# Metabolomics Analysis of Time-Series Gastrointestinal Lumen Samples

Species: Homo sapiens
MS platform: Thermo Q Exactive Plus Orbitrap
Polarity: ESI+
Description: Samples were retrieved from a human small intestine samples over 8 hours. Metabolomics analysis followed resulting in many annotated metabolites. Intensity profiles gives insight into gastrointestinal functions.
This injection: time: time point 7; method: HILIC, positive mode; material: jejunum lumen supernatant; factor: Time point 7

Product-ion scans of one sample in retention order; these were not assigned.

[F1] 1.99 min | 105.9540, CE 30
64.9275 = 100%

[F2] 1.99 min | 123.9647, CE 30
83.0607 = 100%
56.8907 = 21%

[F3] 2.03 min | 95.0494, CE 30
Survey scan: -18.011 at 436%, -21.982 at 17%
95.0492 = 100%
67.0546 = 54%

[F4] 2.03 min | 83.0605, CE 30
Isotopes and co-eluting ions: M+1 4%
83.0605 = 100%
56.0498 = 2%

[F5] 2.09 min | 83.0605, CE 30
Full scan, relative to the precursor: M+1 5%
83.0605 = 100%
56.0499 = 2%

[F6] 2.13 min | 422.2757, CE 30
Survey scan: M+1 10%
422.2748 = 31%
399.0168 = 25%
197.1539 = 33%
182.8734 = 22%
179.1430 = 100%
161.1323 = 42%
121.8955 = 22%

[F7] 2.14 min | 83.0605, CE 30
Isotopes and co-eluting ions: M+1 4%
83.0605 = 100%
56.0499 = 2%

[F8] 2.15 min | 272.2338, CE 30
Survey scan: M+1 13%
227.1755 = 100%
209.1646 = 10%
202.8178 = 10%
100.1122 = 22%

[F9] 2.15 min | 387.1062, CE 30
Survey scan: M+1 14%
387.1057 = 100%
352.1695 = 2%
262.0628 = 2%
152.9332 = 2%
125.0087 = 2%

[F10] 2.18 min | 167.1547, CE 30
167.1546 = 100%
149.0954 = 13%
121.1012 = 10%
109.0644 = 11%
82.9752 = 9%
54.0008 = 9%

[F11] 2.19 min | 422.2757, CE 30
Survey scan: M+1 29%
215.1626 = 32%
214.7618 = 30%
202.9068 = 30%
197.1544 = 100%
179.1442 = 95%
67.0633 = 23%
51.0786 = 23%

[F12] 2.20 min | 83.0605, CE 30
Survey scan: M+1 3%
83.0605 = 100%
56.0499 = 2%
